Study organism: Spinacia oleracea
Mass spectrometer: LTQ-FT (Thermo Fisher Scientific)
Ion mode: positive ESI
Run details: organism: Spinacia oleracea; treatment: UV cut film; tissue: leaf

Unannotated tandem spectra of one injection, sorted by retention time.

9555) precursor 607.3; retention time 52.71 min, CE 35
395.3 = 2
547.2 = 100
548.3 = 8
575.2 = 4
579.3 = 4

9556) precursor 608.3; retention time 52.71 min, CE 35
395.3 = 2
547.3 = 100
548.3 = 38
575.3 = 4
576.2 = 1
579.3 = 4
580.3 = 2

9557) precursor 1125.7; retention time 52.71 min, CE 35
864.4 = 3
865.5 = 4
899.5 = 3
949.6 = 2
950.7 = 2
995.5 = 7
996.5 = 9
1038.5 = 4
1039.6 = 7
1063.6 = 2
1066.1 = 13
1066.8 = 81
1067.7 = 100
1068.6 = 4
1096.6 = 2
1097.5 = 4
1106.6 = 17
1107.6 = 35

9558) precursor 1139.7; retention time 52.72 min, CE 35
879.3 = 2
914.5 = 2
1010.5 = 5
1053.6 = 4
1081.5 = 100
1082.6 = 7
1111.7 = 3
1121.5 = 38
1122.5 = 3

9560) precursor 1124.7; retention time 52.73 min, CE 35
863.5 = 4
864.5 = 3
881.6 = 2
898.5 = 2
899.5 = 2
949.5 = 4
994.5 = 6
995.6 = 9
1037.5 = 4
1038.6 = 5
1062.6 = 2
1065.5 = 75
1066.6 = 100
1067.7 = 5
1095.5 = 3
1096.6 = 5
1105.6 = 17
1106.6 = 27

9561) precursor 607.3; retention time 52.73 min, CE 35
395.2 = 2
547.3 = 100
548.3 = 6
575.3 = 4
579.1 = 5

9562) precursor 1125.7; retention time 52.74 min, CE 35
864.5 = 4
865.5 = 3
899.6 = 2
949.5 = 2
950.5 = 2
995.6 = 8
996.7 = 9
1038.7 = 5
1039.7 = 6
1062.7 = 2
1063.7 = 2
1066.5 = 98
1067.6 = 100
1068.6 = 2
1096.6 = 3
1097.7 = 4
1106.6 = 22
1107.6 = 28

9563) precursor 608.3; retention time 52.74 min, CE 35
395.2 = 2
547.3 = 100
548.3 = 36
575.2 = 4
576.3 = 1
579.2 = 4
580.3 = 1

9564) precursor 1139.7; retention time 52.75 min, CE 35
879.4 = 2
914.6 = 2
1010.5 = 4
1053.5 = 5
1081.5 = 100
1082.5 = 8
1111.9 = 1
1121.5 = 36
1122.6 = 3

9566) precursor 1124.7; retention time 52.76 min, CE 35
863.5 = 3
864.4 = 3
898.4 = 2
899.5 = 2
949.6 = 2
994.5 = 9
995.6 = 8
1037.6 = 4
1038.6 = 6
1062.7 = 2
1065.6 = 82
1066.6 = 100
1067.7 = 5
1095.6 = 3
1096.6 = 4
1105.6 = 18
1106.6 = 26
1107.7 = 2

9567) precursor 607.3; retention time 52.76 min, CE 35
395.3 = 2
547.3 = 100
548.3 = 7
575.2 = 4
579.3 = 4

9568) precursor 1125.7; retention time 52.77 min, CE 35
864.5 = 2
865.5 = 3
899.6 = 2
950.6 = 1
995.0 = 2
995.7 = 5
996.6 = 7
1038.8 = 3
1039.6 = 6
1063.8 = 2
1066.5 = 54
1067.6 = 100
1068.6 = 3
1096.5 = 2
1097.6 = 4
1106.1 = 2
1106.8 = 12
1107.6 = 24

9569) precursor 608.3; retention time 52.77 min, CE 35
395.3 = 2
547.3 = 100
548.3 = 36
575.2 = 4
576.2 = 1
579.3 = 4
580.4 = 2

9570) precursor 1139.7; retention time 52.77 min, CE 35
879.6 = 1
914.4 = 2
1010.5 = 6
1053.5 = 5
1077.5 = 1
1081.5 = 100
1082.5 = 6
1111.7 = 3
1121.5 = 37
1122.5 = 2

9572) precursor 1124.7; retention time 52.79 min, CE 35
863.5 = 4
864.6 = 2
898.6 = 2
899.6 = 2
948.7 = 1
949.6 = 2
994.6 = 9
995.6 = 8
1037.6 = 5
1038.6 = 5
1061.6 = 2
1065.6 = 100
1066.6 = 80
1067.6 = 3
1095.6 = 3
1096.6 = 2
1105.6 = 24
1106.6 = 21

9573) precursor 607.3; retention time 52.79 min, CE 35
395.4 = 2
547.3 = 100
548.2 = 6
575.2 = 3
579.3 = 4

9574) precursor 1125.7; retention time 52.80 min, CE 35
864.5 = 4
865.5 = 2
899.5 = 2
949.6 = 2
994.7 = 2
995.6 = 8
996.6 = 5
1038.7 = 6
1039.6 = 4
1062.6 = 2
1065.8 = 11
1066.6 = 100
1067.6 = 72
1068.6 = 2
1096.6 = 4
1097.6 = 3
1106.6 = 25
1107.6 = 20

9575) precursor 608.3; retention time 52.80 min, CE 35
395.4 = 2
547.3 = 100
548.3 = 39
549.3 = 1
575.3 = 4
576.3 = 2
579.2 = 4
580.4 = 2

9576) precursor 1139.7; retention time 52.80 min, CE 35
879.5 = 2
914.5 = 1
1010.5 = 5
1053.6 = 5
1077.7 = 1
1081.5 = 100
1082.6 = 6
1111.6 = 3
1121.5 = 41
1122.6 = 2

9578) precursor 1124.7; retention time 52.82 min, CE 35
863.4 = 3
864.5 = 3
898.6 = 2
899.5 = 2
949.6 = 2
994.5 = 5
995.5 = 8
1037.6 = 3
1038.6 = 6
1062.5 = 2
1065.7 = 61
1066.6 = 100
1067.6 = 5
1095.6 = 1
1096.6 = 4
1105.6 = 12
1106.6 = 27
1107.7 = 2

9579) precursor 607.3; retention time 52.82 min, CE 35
395.3 = 2
547.3 = 100
548.3 = 6
575.3 = 3
579.3 = 4

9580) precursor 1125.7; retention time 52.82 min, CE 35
863.4 = 1
864.5 = 3
865.6 = 2
899.6 = 2
949.6 = 2
950.5 = 1
995.6 = 7
996.5 = 5
1038.6 = 6
1039.6 = 4
1062.6 = 2
1066.5 = 100
1067.6 = 58
1068.6 = 1
1096.6 = 3
1097.6 = 2
1106.6 = 24
1107.6 = 15

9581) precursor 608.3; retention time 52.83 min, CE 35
395.2 = 2
547.3 = 100
548.3 = 38
575.3 = 3
576.2 = 2
579.3 = 3
580.2 = 1

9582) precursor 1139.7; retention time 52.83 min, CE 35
879.4 = 2
914.4 = 2
1010.5 = 5
1053.5 = 5
1081.5 = 100
1082.6 = 5
1111.6 = 3
1121.6 = 36
1122.6 = 2

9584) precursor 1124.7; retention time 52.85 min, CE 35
863.5 = 3
864.6 = 4
899.6 = 3
948.6 = 2
949.6 = 2
994.5 = 6
995.6 = 10
1037.6 = 5
1038.6 = 6
1061.6 = 2
1062.7 = 2
1065.6 = 82
1066.6 = 100
1067.6 = 7
1095.6 = 2
1096.7 = 3
1105.6 = 20
1106.6 = 26

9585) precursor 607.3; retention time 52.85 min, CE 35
395.2 = 2
547.2 = 100
548.2 = 6
575.3 = 3
579.2 = 5

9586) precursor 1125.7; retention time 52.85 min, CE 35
864.6 = 4
865.5 = 3
899.7 = 3
949.6 = 2
994.8 = 2
995.6 = 8
996.6 = 8
1038.6 = 5
1039.6 = 6
1063.7 = 2
1066.0 = 19
1066.6 = 85
1067.6 = 100
1068.5 = 3
1096.6 = 3
1097.7 = 3
1106.6 = 22
1107.6 = 29

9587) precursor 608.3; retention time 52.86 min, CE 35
395.3 = 3
547.3 = 100
548.3 = 36
549.2 = 1
575.2 = 4
576.3 = 1
579.3 = 4
580.3 = 2

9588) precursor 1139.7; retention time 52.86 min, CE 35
879.5 = 1
914.4 = 2
982.6 = 1
1010.5 = 5
1053.5 = 5
1081.5 = 100
1082.6 = 6
1111.6 = 3
1121.5 = 37
1122.6 = 3

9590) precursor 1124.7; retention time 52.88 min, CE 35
863.5 = 3
864.5 = 4
898.5 = 3
899.6 = 2
948.6 = 3
994.5 = 8
995.6 = 8
1037.6 = 5
1038.6 = 7
1061.6 = 2
1062.6 = 2
1065.5 = 95
1066.6 = 100
1067.6 = 4
1095.5 = 3
1096.6 = 3
1105.6 = 22
1106.6 = 27

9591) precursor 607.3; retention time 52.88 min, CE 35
395.2 = 4
547.3 = 100
548.2 = 7
575.1 = 3
579.2 = 5

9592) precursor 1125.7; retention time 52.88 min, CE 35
864.5 = 4
865.5 = 2
899.6 = 3
949.6 = 2
995.6 = 10
996.6 = 7
1038.6 = 7
1039.7 = 5
1062.6 = 3
1063.6 = 2
1066.0 = 23
1066.6 = 100
1067.5 = 82
1068.7 = 2
1096.5 = 4
1097.6 = 3
1106.6 = 26
1107.6 = 23

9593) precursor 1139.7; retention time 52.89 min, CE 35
879.5 = 2
914.5 = 2
1010.7 = 4
1053.6 = 4
1081.5 = 100
1082.6 = 7
1111.4 = 2
1121.5 = 39
1122.6 = 3

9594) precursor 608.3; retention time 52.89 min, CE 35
395.2 = 4
396.2 = 1
547.3 = 100
548.3 = 37
549.3 = 1
575.3 = 4
576.3 = 1
579.3 = 4
580.3 = 2

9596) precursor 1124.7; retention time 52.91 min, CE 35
863.4 = 3
864.4 = 4
898.5 = 2
899.6 = 1
948.6 = 2
949.5 = 2
994.5 = 8
995.6 = 10
1037.6 = 5
1038.6 = 7
1062.7 = 2
1065.6 = 94
1066.6 = 100
1067.5 = 4
1095.6 = 3
1096.6 = 4
1105.6 = 20
1106.6 = 27

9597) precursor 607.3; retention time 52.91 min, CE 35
395.2 = 4
515.3 = 1
547.3 = 100
548.2 = 8
575.3 = 4
579.2 = 5

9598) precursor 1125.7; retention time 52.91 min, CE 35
864.4 = 3
865.5 = 3
900.5 = 2
949.5 = 2
950.6 = 2
994.9 = 2
995.6 = 5
996.6 = 7
1038.7 = 4
1039.6 = 6
1063.8 = 2
1066.5 = 67
1067.5 = 100
1068.6 = 3
1096.6 = 2
1097.6 = 3
1106.6 = 15
1107.6 = 27

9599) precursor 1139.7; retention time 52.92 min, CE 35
879.5 = 2
914.4 = 1
982.5 = 1
1010.5 = 5
1053.5 = 5
1081.5 = 100
1082.5 = 7
1111.6 = 3
1121.5 = 41
1122.6 = 3

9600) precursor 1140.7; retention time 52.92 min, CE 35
879.4 = 1
880.5 = 2
914.5 = 1
915.5 = 1
965.6 = 1
1010.4 = 4
1011.5 = 5
1053.6 = 2
1054.7 = 5
1081.6 = 71
1082.5 = 100
1083.5 = 3
1111.5 = 2
1112.6 = 3
1121.5 = 26
1122.5 = 40
1123.6 = 2

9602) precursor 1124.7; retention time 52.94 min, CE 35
863.6 = 2
864.5 = 3
898.4 = 1
899.6 = 2
949.7 = 2
967.6 = 1
994.5 = 5
995.6 = 8
1037.6 = 3
1038.6 = 5
1062.6 = 3
1065.5 = 43
1066.5 = 100
1067.6 = 5
1095.6 = 2
1096.7 = 4
1105.5 = 10
1106.6 = 27

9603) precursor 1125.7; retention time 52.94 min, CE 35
864.6 = 3
865.6 = 3
900.5 = 2
949.5 = 2
950.6 = 2
995.6 = 6
996.6 = 9
1038.6 = 4
1039.6 = 7
1063.7 = 2
1065.9 = 11
1066.7 = 76
1067.6 = 100
1068.6 = 4
1096.4 = 2
1097.5 = 5
1106.6 = 15
1107.6 = 30

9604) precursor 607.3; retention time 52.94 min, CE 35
395.2 = 5
547.3 = 100
548.3 = 7
575.3 = 4
579.3 = 5

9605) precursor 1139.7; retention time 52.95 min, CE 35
879.5 = 1
914.5 = 2
1010.4 = 6
1053.5 = 5
1077.6 = 1
1081.5 = 100
1082.5 = 9
1111.7 = 2
1121.5 = 41
1122.6 = 3

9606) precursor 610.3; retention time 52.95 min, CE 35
174.2 = 4
195.1 = 17
224.1 = 3
236.2 = 9
365.2 = 13
366.3 = 6
368.2 = 11
397.2 = 90
398.3 = 21
436.1 = 13
437.2 = 3
448.2 = 100
449.2 = 22
549.3 = 20
550.2 = 3
577.3 = 20
578.2 = 8
592.3 = 3

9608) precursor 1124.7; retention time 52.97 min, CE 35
863.4 = 4
864.5 = 3
898.5 = 3
899.6 = 2
948.6 = 2
949.6 = 2
994.5 = 9
995.6 = 7
1037.6 = 6
1038.6 = 6
1061.6 = 2
1065.5 = 100
1066.6 = 94
1067.7 = 4
1095.5 = 4
1096.6 = 3
1105.6 = 25
1106.6 = 23

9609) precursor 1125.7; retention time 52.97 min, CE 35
864.6 = 3
865.5 = 3
882.4 = 2
899.5 = 2
949.7 = 2
950.6 = 2
995.6 = 7
996.6 = 9
1038.6 = 4
1039.6 = 7
1063.8 = 2
1066.5 = 92
1067.6 = 100
1068.5 = 3
1096.6 = 2
1097.6 = 3
1106.6 = 22
1107.6 = 29

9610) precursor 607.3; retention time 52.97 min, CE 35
395.2 = 7
547.2 = 100
548.2 = 7
575.3 = 4
579.3 = 5

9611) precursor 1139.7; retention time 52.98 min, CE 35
879.4 = 2
914.5 = 2
1010.5 = 5
1053.5 = 4
1081.5 = 100
1082.6 = 6
1093.6 = 1
1111.6 = 2
1121.5 = 37
1122.6 = 3

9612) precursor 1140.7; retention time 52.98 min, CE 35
879.4 = 2
880.4 = 1
914.5 = 1
915.6 = 1
1010.5 = 4
1011.5 = 5
1053.5 = 2
1054.5 = 4
1081.5 = 60
1082.5 = 100
1083.6 = 4
1111.7 = 2
1112.7 = 2
1121.6 = 21
1122.6 = 38
1123.7 = 1

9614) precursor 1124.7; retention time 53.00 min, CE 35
863.5 = 2
864.5 = 3
899.5 = 2
949.6 = 2
994.5 = 6
995.6 = 8
1037.6 = 3
1038.6 = 6
1061.6 = 1
1062.6 = 3
1065.6 = 60
1066.6 = 100
1067.6 = 4
1095.5 = 2
1096.5 = 3
1105.6 = 11
1106.6 = 27
1107.6 = 1

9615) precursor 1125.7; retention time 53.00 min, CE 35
864.4 = 3
865.5 = 2
900.5 = 1
950.6 = 1
995.5 = 5
996.5 = 8
1038.4 = 3
1039.5 = 5
1063.7 = 2
1066.5 = 41
1067.6 = 100
1068.6 = 4
1096.6 = 1
1097.6 = 3
1106.5 = 8
1107.6 = 27

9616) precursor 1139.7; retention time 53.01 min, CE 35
879.4 = 2
914.4 = 2
1010.5 = 4
1053.6 = 3
1081.5 = 100
1082.6 = 6
1111.5 = 2
1121.5 = 37
1122.5 = 2

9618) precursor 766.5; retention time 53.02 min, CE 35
307.3 = 6
309.1 = 7
397.5 = 4
435.4 = 6
459.4 = 5
477.3 = 5
489.5 = 6
491.4 = 4
495.3 = 5
503.0 = 7
569.4 = 31
587.5 = 100
637.4 = 12
656.3 = 5
720.3 = 5
731.4 = 15
748.5 = 11
749.3 = 6

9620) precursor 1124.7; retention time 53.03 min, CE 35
863.5 = 4
864.5 = 3
898.5 = 2
899.6 = 2
949.6 = 2
994.6 = 8
995.6 = 8
1037.6 = 5
1038.6 = 6
1061.7 = 2
1062.7 = 2
1065.6 = 100
1066.6 = 85
1067.5 = 4
1095.5 = 3
1096.6 = 4
1105.6 = 23
1106.6 = 24

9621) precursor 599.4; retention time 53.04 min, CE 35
181.2 = 26
209.2 = 35
221.3 = 100
223.3 = 34
239.4 = 18
247.2 = 35
287.2 = 22
299.1 = 41
317.3 = 16
365.3 = 26
375.4 = 30
387.3 = 20
391.3 = 42
419.3 = 71
431.3 = 38
541.4 = 32
543.3 = 23
581.3 = 98

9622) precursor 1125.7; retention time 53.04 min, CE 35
864.5 = 3
865.5 = 3
899.5 = 2
900.5 = 2
950.6 = 2
995.6 = 6
996.5 = 8
1038.7 = 4
1039.6 = 5
1062.7 = 1
1063.6 = 2
1066.6 = 63
1067.6 = 100
1068.6 = 3
1096.5 = 2
1097.6 = 3
1106.6 = 14
1107.6 = 28

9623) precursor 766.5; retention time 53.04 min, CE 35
271.5 = 4
283.4 = 5
309.3 = 5
337.4 = 4
365.1 = 3
397.4 = 3
407.8 = 4
415.5 = 3
495.6 = 5
531.4 = 3
541.4 = 7
569.3 = 16
587.4 = 100
626.4 = 5
636.1 = 3
656.2 = 6
731.3 = 15
747.8 = 7

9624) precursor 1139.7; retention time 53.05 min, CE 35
879.4 = 1
914.5 = 1
1010.6 = 5
1053.5 = 5
1081.5 = 100
1082.5 = 7
1111.6 = 3
1121.5 = 35
1122.6 = 3

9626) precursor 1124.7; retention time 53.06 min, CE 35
863.4 = 4
864.4 = 4
898.5 = 2
899.5 = 2
949.7 = 3
994.4 = 6
995.6 = 9
1037.6 = 3
1038.6 = 6
1062.7 = 2
1065.6 = 63
1066.6 = 100
1067.6 = 5
1095.5 = 3
1096.6 = 5
1105.6 = 13
1106.6 = 28
1107.7 = 2

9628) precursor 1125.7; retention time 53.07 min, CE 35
864.5 = 3
865.5 = 3
899.7 = 2
900.6 = 2
950.6 = 1
994.9 = 2
995.6 = 5
996.6 = 7
1038.7 = 4
1039.7 = 5
1062.6 = 1
1063.6 = 1
1066.5 = 58
1067.6 = 100
1068.6 = 4
1097.6 = 4
1106.7 = 14
1107.6 = 25

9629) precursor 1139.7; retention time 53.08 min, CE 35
879.4 = 1
914.4 = 2
1010.5 = 5
1053.5 = 5
1081.6 = 100
1082.5 = 6
1111.6 = 3
1121.5 = 38
1122.7 = 3

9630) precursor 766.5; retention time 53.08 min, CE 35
259.3 = 3
335.4 = 10
353.5 = 7
435.4 = 6
449.4 = 3
467.6 = 3
538.1 = 3
545.7 = 6
569.4 = 29
587.4 = 100
610.3 = 3
626.6 = 3
646.4 = 3
654.0 = 4
655.3 = 4
656.2 = 4
681.4 = 5
731.2 = 9

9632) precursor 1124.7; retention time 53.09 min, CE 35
863.5 = 3
864.5 = 3
898.5 = 3
899.5 = 1
949.7 = 2
994.6 = 5
995.7 = 7
1037.6 = 5
1038.6 = 6
1062.7 = 2
1065.6 = 58
1066.6 = 100
1067.6 = 4
1095.6 = 2
1096.6 = 3
1105.6 = 13
1106.6 = 25
1107.6 = 1

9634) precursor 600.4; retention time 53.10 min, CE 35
209.2 = 23
221.1 = 100
222.1 = 31
223.2 = 22
247.2 = 24
299.3 = 23
365.3 = 26
375.2 = 21
377.4 = 20
387.3 = 28
391.1 = 52
392.3 = 23
419.3 = 67
420.4 = 27
431.3 = 38
543.4 = 31
581.3 = 73
582.4 = 69

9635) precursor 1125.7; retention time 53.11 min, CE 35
864.5 = 4
865.4 = 3
899.5 = 2
900.6 = 2
950.6 = 2
995.6 = 6
996.5 = 11
1038.8 = 5
1039.6 = 7
1063.8 = 2
1066.1 = 15
1066.8 = 77
1067.7 = 100
1068.6 = 5
1096.7 = 2
1097.6 = 4
1106.6 = 13
1107.6 = 32

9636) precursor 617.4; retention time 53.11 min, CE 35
214.2 = 7
221.2 = 20
223.1 = 7
237.3 = 12
341.3 = 12
365.4 = 10
391.3 = 16
421.2 = 11
431.3 = 18
447.4 = 8
524.2 = 12
525.4 = 22
558.4 = 9
559.3 = 31
580.4 = 8
581.4 = 28
598.4 = 41
599.3 = 100

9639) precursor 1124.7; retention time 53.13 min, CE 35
863.5 = 2
864.5 = 4
898.5 = 2
899.5 = 2
948.5 = 2
949.5 = 2
994.5 = 6
995.5 = 9
1037.6 = 5
1038.6 = 5
1065.5 = 72
1066.5 = 100
1067.5 = 7
1095.6 = 2
1096.6 = 4
1105.6 = 16
1106.5 = 26
1107.6 = 2

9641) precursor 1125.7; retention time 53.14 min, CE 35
863.7 = 2
864.5 = 4
865.5 = 2
899.6 = 2
949.7 = 2
994.7 = 2
995.6 = 9
996.6 = 5
1038.7 = 6
1039.6 = 4
1062.7 = 2
1066.0 = 19
1066.7 = 100
1067.6 = 59
1096.5 = 3
1097.7 = 2
1106.6 = 28
1107.6 = 16

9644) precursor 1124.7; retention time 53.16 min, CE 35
863.4 = 5
864.6 = 3
898.5 = 2
948.5 = 2
949.6 = 2
994.6 = 9
995.6 = 8
1037.6 = 5
1038.6 = 6
1061.7 = 2
1062.7 = 2
1065.6 = 100
1066.6 = 87
1067.7 = 3
1095.7 = 3
1096.6 = 4
1105.6 = 22
1106.6 = 20

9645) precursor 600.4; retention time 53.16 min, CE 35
207.2 = 20
209.2 = 23
221.2 = 100
223.2 = 22
247.2 = 21
251.3 = 20
287.2 = 16
299.3 = 26
377.2 = 17
387.3 = 25
391.3 = 39
413.3 = 17
419.3 = 59
420.3 = 16
431.3 = 31
543.3 = 32
581.3 = 80
582.3 = 44

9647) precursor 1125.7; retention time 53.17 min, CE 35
864.5 = 4
865.6 = 2
899.6 = 2
949.7 = 2
950.6 = 2
995.6 = 10
996.6 = 6
1038.6 = 6
1039.6 = 5
1062.7 = 2
1066.1 = 22
1066.7 = 100
1067.6 = 71
1068.6 = 2
1096.5 = 4
1097.6 = 3
1106.6 = 28
1107.6 = 19

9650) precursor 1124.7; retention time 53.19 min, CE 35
863.5 = 3
864.5 = 4
898.6 = 2
899.5 = 2
949.6 = 2
994.6 = 8
995.5 = 8
1037.6 = 4
1038.6 = 7
1062.7 = 2
1065.6 = 94
1066.6 = 100
1067.7 = 4
1095.6 = 3
1096.6 = 4
1105.6 = 22
1106.6 = 29
1107.6 = 2

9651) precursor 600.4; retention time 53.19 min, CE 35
181.0 = 18
207.2 = 21
209.3 = 26
221.1 = 100
222.2 = 16
223.3 = 23
251.0 = 16
299.1 = 27
365.3 = 20
387.3 = 26
391.2 = 42
413.2 = 18
419.3 = 53
420.3 = 17
431.2 = 33
543.4 = 27
581.3 = 80
582.4 = 36

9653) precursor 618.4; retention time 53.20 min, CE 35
181.2 = 11
207.3 = 9
221.3 = 14
237.1 = 10
258.2 = 8
299.3 = 13
313.3 = 9
391.5 = 12
407.0 = 8
409.2 = 11
413.5 = 14
431.3 = 15
524.9 = 9
559.4 = 15
581.3 = 14
582.3 = 12
599.3 = 100
600.5 = 38
